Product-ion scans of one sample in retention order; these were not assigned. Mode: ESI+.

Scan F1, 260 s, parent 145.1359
1. 97.100;185
2. 99.080;108
3. 103.075;999
4. 104.077;247
5. 108.087;113
6. 109.101;386
7. 115.073;211
8. 117.089;469
9. 122.021;124
10. 128.112;113

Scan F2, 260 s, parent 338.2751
1. 95.060;314
2. 110.072;540
3. 133.100;218
4. 156.079;999
5. 211.094;242
6. 219.061;210
7. 281.147;226
8. 292.215;218
9. 320.235;346
10. 323.181;282

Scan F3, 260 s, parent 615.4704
1. 183.070;323
2. 201.079;295
3. 219.091;544
4. 237.098;352
5. 327.182;538
6. 345.192;669
7. 363.204;999
8. 364.204;250
9. 489.311;589
10. 490.313;247

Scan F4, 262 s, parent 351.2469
1. 159.074;220
2. 195.105;212
3. 195.141;212
4. 196.145;212
5. 270.150;229
6. 313.173;212
7. 317.186;237
8. 335.219;229
9. 336.225;212
10. 349.198;999

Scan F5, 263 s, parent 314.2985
1. 105.033;85
2. 124.083;60
3. 149.060;999
4. 150.064;120
5. 163.150;55
6. 237.101;64
7. 248.238;116
8. 278.248;620
9. 279.251;119
10. 295.225;59

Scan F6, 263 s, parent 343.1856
1. 105.034;538
2. 163.075;999
3. 164.078;209
4. 211.134;119
5. 267.056;90
6. 271.228;73
7. 281.205;111
8. 289.179;81
9. 291.202;98
10. 293.211;95

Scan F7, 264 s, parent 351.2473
1. 123.081;270
2. 157.052;240
3. 157.104;270
4. 169.054;250
5. 267.089;230
6. 289.179;240
7. 296.237;250
8. 305.172;250
9. 333.206;330
10. 349.194;999

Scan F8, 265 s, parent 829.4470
1. 127.038;110
2. 145.052;112
3. 237.224;99
4. 243.050;471
5. 255.231;196
6. 377.071;999
7. 378.076;340
8. 395.084;267
9. 396.089;110
10. 521.113;102

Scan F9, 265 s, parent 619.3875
1. 133.085;421
2. 177.112;497
3. 201.008;229
4. 203.051;295
5. 255.231;349
6. 256.234;235
7. 441.239;311
8. 457.276;999
9. 616.808;240
10. 617.331;224

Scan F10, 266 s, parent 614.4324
1. 135.117;84
2. 145.052;82
3. 163.061;218
4. 219.207;107
5. 237.221;88
6. 255.231;999
7. 256.233;226
8. 273.244;263
9. 318.158;84
10. 435.299;84

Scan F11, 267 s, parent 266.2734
1. 136.072;478
2. 145.127;478
3. 147.117;456
4. 174.096;565
5. 177.161;500
6. 204.091;782
7. 231.138;543
8. 247.123;500
9. 264.117;521
10. 264.230;999

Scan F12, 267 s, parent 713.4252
1. 127.039;132
2. 135.039;155
3. 255.233;140
4. 261.060;999
5. 266.249;132
6. 279.078;162
7. 367.216;162
8. 373.222;151
9. 405.112;211
10. 441.118;204

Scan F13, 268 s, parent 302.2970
1. 183.173;168
2. 200.198;96
3. 236.235;164
4. 248.234;87
5. 249.221;90
6. 264.232;135
7. 266.248;999
8. 267.252;303
9. 268.256;89
10. 284.256;168

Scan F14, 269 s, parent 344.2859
1. 105.033;294
2. 123.114;69
3. 159.076;322
4. 163.075;999
5. 164.080;69
6. 165.089;83
7. 281.218;71
8. 309.208;109
9. 327.178;83
10. 327.228;190

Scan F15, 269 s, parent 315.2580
1. 105.034;199
2. 129.066;140
3. 130.052;97
4. 147.076;184
5. 149.059;999
6. 150.064;130
7. 181.120;71
8. 186.185;69
9. 277.214;140
10. 295.224;125

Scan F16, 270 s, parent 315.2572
1. 105.035;195
2. 139.041;89
3. 147.077;149
4. 149.059;999
5. 150.064;172
6. 163.074;109
7. 197.013;89
8. 278.252;100
9. 295.227;135
10. 296.227;117

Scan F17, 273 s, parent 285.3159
1. 103.079;188
2. 113.062;188
3. 131.070;246
4. 153.130;188
5. 155.107;188
6. 213.162;196
7. 224.888;270
8. 240.233;999
9. 242.236;188
10. 275.076;196

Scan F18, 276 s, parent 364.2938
1. 94.051;591
2. 108.064;338
3. 110.070;999
4. 133.102;366
5. 138.070;324
6. 156.077;661
7. 229.205;338
8. 260.122;338
9. 347.304;704
10. 349.207;380

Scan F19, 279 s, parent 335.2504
1. 105.033;490
2. 149.058;360
3. 150.060;999
4. 151.064;480
5. 155.112;270
6. 222.097;250
7. 226.118;310
8. 232.080;280
9. 297.239;310
10. 333.207;509

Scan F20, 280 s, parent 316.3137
1. 91.061;55
2. 105.034;265
3. 139.109;55
4. 149.059;999
5. 150.064;124
6. 250.253;151
7. 263.238;80
8. 280.263;459
9. 281.270;147
10. 282.268;71

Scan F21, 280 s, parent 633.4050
1. 102.067;666
2. 146.095;825
3. 177.109;999
4. 203.053;523
5. 221.135;920
6. 277.177;507
7. 280.264;555
8. 337.100;555
9. 365.137;555
10. 471.294;793

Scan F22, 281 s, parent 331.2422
1. 105.033;269
2. 149.059;999
3. 150.061;114
4. 171.104;257
5. 177.164;85
6. 189.112;284
7. 190.118;109
8. 279.194;187
9. 295.190;90
10. 295.224;87

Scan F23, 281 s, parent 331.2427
1. 105.033;116
2. 125.097;78
3. 149.059;999
4. 150.063;125
5. 171.103;155
6. 172.102;67
7. 189.113;74
8. 279.194;133
9. 280.196;62
10. 295.188;62

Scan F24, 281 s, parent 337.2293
1. 102.032;806
2. 105.035;902
3. 133.099;806
4. 153.090;741
5. 161.129;838
6. 211.100;999
7. 235.186;870
8. 264.786;999
9. 269.123;870
10. 305.223;773

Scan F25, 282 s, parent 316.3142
1. 105.034;70
2. 149.060;377
3. 197.188;74
4. 250.251;231
5. 251.257;71
6. 279.192;57
7. 280.263;999
8. 281.266;235
9. 298.273;142
10. 299.274;59

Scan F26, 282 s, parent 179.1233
1. 103.055;613
2. 107.070;306
3. 117.071;413
4. 118.075;520
5. 121.066;306
6. 123.044;999
7. 130.046;306
8. 161.097;719
9. 166.057;306
10. 173.052;679

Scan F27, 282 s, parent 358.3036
1. 105.034;341
2. 107.086;108
3. 113.070;221
4. 159.075;538
5. 160.084;147
6. 163.076;999
7. 164.079;120
8. 319.041;108
9. 341.245;333
10. 342.241;132

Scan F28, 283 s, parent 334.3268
1. 105.035;270
2. 149.060;999
3. 150.065;186
4. 213.026;103
5. 257.066;107
6. 259.126;99
7. 275.142;103
8. 279.193;115
9. 316.286;186
10. 317.288;139

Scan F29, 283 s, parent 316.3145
1. 105.034;86
2. 149.060;669
3. 150.064;79
4. 197.191;44
5. 214.214;72
6. 250.252;151
7. 251.253;48
8. 280.264;999
9. 281.267;107
10. 298.274;112

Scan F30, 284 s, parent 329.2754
1. 95.089;158
2. 125.092;95
3. 130.049;165
4. 147.075;217
5. 149.060;999
6. 155.105;126
7. 231.172;109
8. 249.183;137
9. 269.129;130
10. 293.257;105

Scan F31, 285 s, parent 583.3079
1. 159.097;89
2. 184.027;89
3. 269.137;171
4. 335.219;198
5. 337.104;999
6. 338.110;214
7. 339.111;96
8. 372.221;92
9. 581.216;129
10. 581.336;165

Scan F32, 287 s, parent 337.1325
1. 119.081;255
2. 129.050;224
3. 147.081;234
4. 151.077;234
5. 233.274;224
6. 274.226;234
7. 286.218;224
8. 303.183;224
9. 335.182;357
10. 335.218;999

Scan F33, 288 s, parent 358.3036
1. 95.086;55
2. 105.034;164
3. 109.100;98
4. 127.074;55
5. 159.076;605
6. 163.075;999
7. 164.075;72
8. 341.244;452
9. 342.248;135
10. 343.247;75

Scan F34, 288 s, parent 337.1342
1. 134.108;237
2. 155.003;215
3. 225.114;229
4. 246.154;185
5. 248.135;200
6. 272.116;192
7. 298.098;200
8. 303.156;185
9. 317.208;311
10. 335.218;999

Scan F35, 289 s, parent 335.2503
1. 105.035;368
2. 106.035;381
3. 135.001;329
4. 149.059;486
5. 150.062;999
6. 173.130;329
7. 229.107;329
8. 304.317;329
9. 319.189;552
10. 333.203;763

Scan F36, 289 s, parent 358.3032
1. 105.033;318
2. 115.084;88
3. 116.091;95
4. 117.087;92
5. 159.076;180
6. 163.075;999
7. 164.077;118
8. 319.670;98
9. 321.201;95
10. 341.244;321

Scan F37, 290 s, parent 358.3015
1. 105.033;325
2. 113.072;146
3. 159.077;861
4. 160.080;171
5. 163.075;999
6. 164.081;114
7. 209.115;125
8. 341.241;782
9. 342.245;179
10. 356.289;144

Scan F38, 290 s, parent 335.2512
1. 105.032;521
2. 105.069;282
3. 109.071;282
4. 149.058;923
5. 150.063;413
6. 161.986;271
7. 170.061;282
8. 245.222;304
9. 299.196;271
10. 333.202;999

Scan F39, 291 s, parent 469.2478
1. 105.069;484
2. 119.084;435
3. 125.095;516
4. 133.097;580
5. 143.103;484
6. 261.115;999
7. 332.665;435
8. 409.181;822
9. 435.270;628
10. 437.762;500

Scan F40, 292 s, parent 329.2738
1. 105.032;108
2. 129.065;481
3. 130.050;693
4. 147.076;336
5. 149.059;999
6. 155.108;115
7. 200.199;149
8. 275.197;154
9. 293.210;149
10. 311.216;175

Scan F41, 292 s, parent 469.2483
1. 105.069;754
2. 171.113;614
3. 175.044;456
4. 251.117;438
5. 261.105;964
6. 262.119;596
7. 297.200;683
8. 409.180;999
9. 443.253;491
10. 467.258;473

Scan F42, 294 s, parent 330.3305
1. 98.984;116
2. 105.036;286
3. 149.060;999
4. 155.107;109
5. 217.196;116
6. 264.273;138
7. 294.278;292
8. 295.281;138
9. 311.220;112
10. 312.283;119

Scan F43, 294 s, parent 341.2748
1. 105.034;424
2. 113.069;162
3. 130.049;193
4. 147.076;243
5. 159.074;114
6. 163.075;999
7. 164.080;137
8. 177.161;114
9. 183.175;140
10. 339.109;156

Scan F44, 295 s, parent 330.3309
1. 95.085;134
2. 105.033;275
3. 129.065;258
4. 130.049;829
5. 147.076;372
6. 149.059;999
7. 183.175;148
8. 200.197;163
9. 294.277;126
10. 295.279;112

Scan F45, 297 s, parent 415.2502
1. 107.085;114
2. 108.089;95
3. 119.085;999
4. 120.091;129
5. 130.051;92
6. 135.079;95
7. 145.060;89
8. 195.130;95
9. 285.133;105
10. 322.167;92

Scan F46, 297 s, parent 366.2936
1. 147.072;756
2. 197.051;726
3. 215.109;666
4. 219.179;666
5. 252.139;666
6. 253.153;847
7. 271.150;817
8. 348.255;787
9. 351.235;999
10. 360.182;696

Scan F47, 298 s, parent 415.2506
1. 104.067;96
2. 107.051;144
3. 107.084;135
4. 119.085;999
5. 120.090;165
6. 121.088;96
7. 151.077;126
8. 281.137;93
9. 341.191;144
10. 379.247;129

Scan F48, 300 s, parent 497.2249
1. 117.057;438
2. 177.115;421
3. 209.114;421
4. 217.152;421
5. 221.067;403
6. 261.110;999
7. 345.206;421
8. 346.126;508
9. 390.182;421
10. 481.284;491

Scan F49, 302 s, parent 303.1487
1. 95.081;821
2. 142.070;856
3. 147.120;821
4. 167.017;893
5. 184.097;893
6. 184.124;893
7. 249.193;893
8. 249.217;856
9. 261.112;821
10. 267.188;999

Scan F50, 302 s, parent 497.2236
1. 105.069;736
2. 107.088;736
3. 121.040;657
4. 215.065;684
5. 250.188;684
6. 254.166;684
7. 261.109;999
8. 284.112;684
9. 291.190;868
10. 443.241;763

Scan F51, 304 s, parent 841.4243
1. 128.058;684
2. 155.095;736
3. 195.116;684
4. 221.129;920
5. 279.172;973
6. 311.255;999
7. 360.227;762
8. 677.388;789
9. 732.788;736
10. 737.958;710

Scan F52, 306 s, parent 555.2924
1. 146.106;551
2. 160.109;571
3. 199.126;612
4. 249.191;632
5. 264.050;551
6. 295.181;530
7. 321.144;530
8. 372.678;530
9. 495.211;999
10. 536.525;510

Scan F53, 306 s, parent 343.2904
1. 105.033;525
2. 129.064;326
3. 130.049;380
4. 131.053;118
5. 147.075;589
6. 163.074;999
7. 164.081;154
8. 197.187;118
9. 240.234;103
10. 325.242;100

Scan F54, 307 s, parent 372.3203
1. 113.071;116
2. 114.055;77
3. 115.082;63
4. 159.076;999
5. 160.084;86
6. 197.188;76
7. 311.268;96
8. 355.258;938
9. 356.263;229
10. 357.269;76

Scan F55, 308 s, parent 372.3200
1. 113.069;184
2. 115.085;139
3. 159.076;999
4. 179.178;112
5. 197.187;184
6. 268.264;613
7. 269.267;275
8. 311.273;175
9. 355.259;930
10. 356.260;447

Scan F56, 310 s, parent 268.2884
1. 91.053;345
2. 107.078;317
3. 135.079;411
4. 169.049;485
5. 178.055;999
6. 215.074;271
7. 236.086;495
8. 245.092;392
9. 249.158;401
10. 266.183;280

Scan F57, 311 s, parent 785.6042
1. 143.005;83
2. 268.264;999
3. 269.268;264
4. 370.290;79
5. 371.328;476
6. 372.329;222
7. 406.267;72
8. 415.211;79
9. 437.190;122
10. 438.205;76

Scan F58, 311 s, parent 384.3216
1. 109.100;71
2. 113.071;75
3. 115.087;71
4. 159.076;656
5. 191.178;47
6. 209.189;89
7. 324.269;61
8. 367.259;999
9. 368.261;177
10. 369.258;45

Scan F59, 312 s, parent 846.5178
1. 119.086;346
2. 120.089;59
3. 135.080;195
4. 415.211;999
5. 416.217;296
6. 417.216;88
7. 432.237;363
8. 433.240;59
9. 437.194;774
10. 438.195;95

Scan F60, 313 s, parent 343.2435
1. 105.034;662
2. 125.095;106
3. 130.046;78
4. 163.076;999
5. 164.080;122
6. 179.143;75
7. 290.289;69
8. 296.063;69
9. 308.294;78
10. 309.210;122

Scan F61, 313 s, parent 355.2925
1. 111.081;89
2. 129.065;524
3. 130.049;999
4. 135.119;96
5. 147.076;704
6. 148.079;109
7. 191.179;382
8. 209.189;399
9. 226.217;141
10. 338.232;110

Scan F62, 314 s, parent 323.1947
1. 103.053;488
2. 105.069;647
3. 133.064;965
4. 147.081;692
5. 151.076;999
6. 157.063;511
7. 176.083;942
8. 177.090;726
9. 230.132;522
10. 321.111;590

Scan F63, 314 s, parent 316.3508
1. 105.034;305
2. 109.100;124
3. 149.060;999
4. 150.065;97
5. 163.074;157
6. 243.206;124
7. 263.202;178
8. 279.231;103
9. 281.212;498
10. 282.213;208

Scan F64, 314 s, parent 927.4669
1. 219.120;379
2. 250.912;298
3. 281.149;338
4. 305.192;355
5. 366.211;306
6. 567.258;379
7. 867.386;322
8. 923.019;999
9. 924.008;943
10. 925.031;330

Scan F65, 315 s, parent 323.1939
1. 115.055;109
2. 151.078;99
3. 176.084;154
4. 177.088;109
5. 185.096;99
6. 215.219;119
7. 259.171;134
8. 281.116;102
9. 321.109;999
10. 321.201;830

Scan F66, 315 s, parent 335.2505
1. 114.005;577
2. 149.060;999
3. 150.060;933
4. 171.107;577
5. 193.157;555
6. 267.050;555
7. 288.148;555
8. 289.142;599
9. 301.203;533
10. 333.201;911

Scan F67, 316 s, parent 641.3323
1. 103.053;373
2. 117.069;480
3. 133.086;746
4. 143.084;586
5. 171.113;506
6. 199.146;999
7. 209.129;373
8. 295.222;506
9. 607.331;426
10. 625.355;453

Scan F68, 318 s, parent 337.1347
1. 106.891;89
2. 123.072;73
3. 152.073;86
4. 153.056;76
5. 176.986;79
6. 198.029;76
7. 253.128;83
8. 320.090;76
9. 335.048;93
10. 335.219;999

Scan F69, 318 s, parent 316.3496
1. 105.034;257
2. 112.919;78
3. 128.901;78
4. 149.060;999
5. 150.061;178
6. 151.148;94
7. 155.107;78
8. 184.051;88
9. 203.128;72
10. 218.103;78

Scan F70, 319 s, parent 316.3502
1. 105.034;245
2. 106.035;90
3. 125.098;71
4. 148.980;61
5. 149.059;999
6. 150.065;106
7. 155.108;87
8. 189.075;61
9. 279.234;144
10. 301.220;144

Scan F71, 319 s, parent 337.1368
1. 97.100;112
2. 117.070;107
3. 171.985;118
4. 205.112;123
5. 216.061;107
6. 252.006;107
7. 308.141;134
8. 319.194;123
9. 335.182;150
10. 335.219;999

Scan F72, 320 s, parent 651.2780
1. 166.089;81
2. 168.109;76
3. 177.111;102
4. 305.176;90
5. 335.216;71
6. 337.105;999
7. 337.245;112
8. 338.107;271
9. 339.246;83
10. 649.395;71

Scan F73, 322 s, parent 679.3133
1. 156.994;58
2. 272.100;58
3. 297.848;60
4. 337.105;778
5. 338.105;140
6. 365.134;999
7. 365.195;69
8. 366.136;386
9. 510.306;56
10. 677.439;58

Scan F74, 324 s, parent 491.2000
1. 105.033;101
2. 149.059;180
3. 334.096;999
4. 335.098;124
5. 371.080;78
6. 475.105;168
7. 476.107;59

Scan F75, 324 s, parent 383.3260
1. 175.107;57
2. 381.131;999

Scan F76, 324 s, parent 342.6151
1. 105.035;766
2. 125.096;183
3. 149.060;282
4. 150.982;137
5. 163.075;999
6. 164.077;198
7. 169.107;114
8. 225.007;130
9. 225.923;111
10. 340.112;248

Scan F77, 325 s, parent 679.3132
1. 133.085;43
2. 243.152;48
3. 337.103;746
4. 338.108;127
5. 339.108;68
6. 350.185;45
7. 365.136;999
8. 366.140;446
9. 368.154;61
10. 677.409;45

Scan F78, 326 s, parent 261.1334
1. 105.012;407
2. 125.096;999
3. 127.101;463
4. 129.068;407
5. 149.131;389
6. 167.036;426
7. 189.114;463
8. 219.214;389
9. 244.139;426
10. 259.087;555

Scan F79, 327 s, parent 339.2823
1. 337.105;999
2. 337.199;51
3. 337.241;47

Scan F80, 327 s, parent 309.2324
1. 161.094;422
2. 163.074;375
3. 191.156;406
4. 193.127;375
5. 201.085;422
6. 230.124;375
7. 234.117;375
8. 257.199;406
9. 291.193;547
10. 293.209;999

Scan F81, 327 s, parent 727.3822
1. 141.063;973
2. 143.087;640
3. 145.097;795
4. 168.109;769
5. 225.165;948
6. 339.229;718
7. 391.192;718
8. 408.295;820
9. 572.264;692
10. 724.326;999

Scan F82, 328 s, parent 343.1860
1. 105.034;553
2. 106.049;66
3. 153.088;58
4. 163.048;53
5. 163.075;999
6. 164.078;175
7. 177.897;66
8. 289.270;71
9. 317.158;101
10. 325.204;58

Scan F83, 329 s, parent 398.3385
1. 113.071;121
2. 121.102;66
3. 159.075;369
4. 160.080;120
5. 176.105;65
6. 191.112;70
7. 205.192;81
8. 223.205;60
9. 381.275;999
10. 382.277;258

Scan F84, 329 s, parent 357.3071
1. 105.033;518
2. 115.084;81
3. 130.050;227
4. 133.099;85
5. 163.076;999
6. 229.247;91
7. 236.001;85
8. 253.065;112
9. 260.129;91
10. 304.242;142

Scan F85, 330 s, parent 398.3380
1. 113.071;95
2. 115.087;84
3. 159.078;439
4. 205.191;97
5. 213.090;97
6. 223.204;95
7. 334.237;95
8. 379.265;108
9. 381.272;999
10. 382.277;203

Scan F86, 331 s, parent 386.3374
1. 113.070;127
2. 159.077;934
3. 160.080;101
4. 211.206;153
5. 305.110;52
6. 325.289;68
7. 341.131;210
8. 351.265;71
9. 369.275;999
10. 370.275;261

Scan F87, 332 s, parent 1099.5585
1. 107.041;537
2. 183.114;555
3. 219.111;684
4. 233.126;592
5. 235.146;684
6. 478.257;629
7. 859.370;888
8. 919.402;907
9. 1018.466;611
10. 1095.500;999

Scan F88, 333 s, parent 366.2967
1. 91.052;314
2. 101.069;326
3. 129.065;774
4. 130.049;909
5. 147.077;999
6. 223.208;516
7. 227.166;303
8. 243.099;337
9. 341.129;426
10. 359.142;314

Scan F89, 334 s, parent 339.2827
1. 135.124;42
2. 154.936;42
3. 163.074;87
4. 199.041;45
5. 258.071;47
6. 323.082;49
7. 336.178;43
8. 337.053;45
9. 337.104;999
10. 337.238;116

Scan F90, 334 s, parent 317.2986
1. 105.033;311
2. 109.101;134
3. 137.130;140
4. 149.059;999
5. 150.061;146
6. 155.143;131
7. 167.105;125
8. 245.226;168
9. 299.257;219
10. 300.249;125

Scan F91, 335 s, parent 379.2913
1. 141.110;832
2. 169.060;999
3. 222.070;927
4. 311.117;666
5. 337.102;951
6. 348.197;690
7. 351.116;737
8. 363.227;737
9. 363.276;666
10. 377.223;690

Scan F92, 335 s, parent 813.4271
1. 117.074;674
2. 129.069;899
3. 176.098;699
4. 199.144;999
5. 251.181;725
6. 265.162;674
7. 345.232;625
8. 365.135;625
9. 454.018;674
10. 513.245;850

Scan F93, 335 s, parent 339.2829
1. 163.076;127
2. 222.129;58
3. 337.104;999

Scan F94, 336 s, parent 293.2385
1. 149.094;339
2. 151.110;999
3. 163.112;339
4. 177.128;486
5. 215.173;367
6. 223.131;348
7. 224.142;302
8. 247.207;367
9. 275.205;743
10. 291.188;431

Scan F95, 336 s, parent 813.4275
1. 120.092;613
2. 142.075;568
3. 143.087;613
4. 196.115;681
5. 251.180;999
6. 393.195;658
7. 473.259;704
8. 511.349;613
9. 674.241;681
10. 732.334;704

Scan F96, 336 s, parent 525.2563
1. 149.090;634
2. 212.078;682
3. 261.106;609
4. 262.975;585
5. 277.184;780
6. 289.162;585
7. 358.151;707
8. 365.126;999
9. 386.178;658
10. 471.349;780

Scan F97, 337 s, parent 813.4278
1. 91.058;815
2. 129.068;947
3. 155.084;999
4. 163.081;763
5. 239.089;815
6. 242.137;736
7. 281.151;684
8. 407.245;684
9. 412.777;868
10. 760.835;710

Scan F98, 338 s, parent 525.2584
1. 103.053;756
2. 155.099;817
3. 161.099;756
4. 170.061;726
5. 221.144;848
6. 222.126;787
7. 341.257;999
8. 502.383;756
9. 513.843;968
10. 523.286;848

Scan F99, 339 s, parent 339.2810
1. 204.062;40
2. 235.100;42
3. 337.105;999
4. 337.236;46

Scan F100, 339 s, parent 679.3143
1. 282.159;53
2. 337.104;592
3. 338.107;172
4. 343.192;49
5. 365.135;999
6. 365.260;61
7. 366.140;181
8. 367.134;91
9. 473.166;49
10. 676.354;60

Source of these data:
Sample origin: Homo sapiens
Acquired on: maXis
This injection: material: skin swab
Title: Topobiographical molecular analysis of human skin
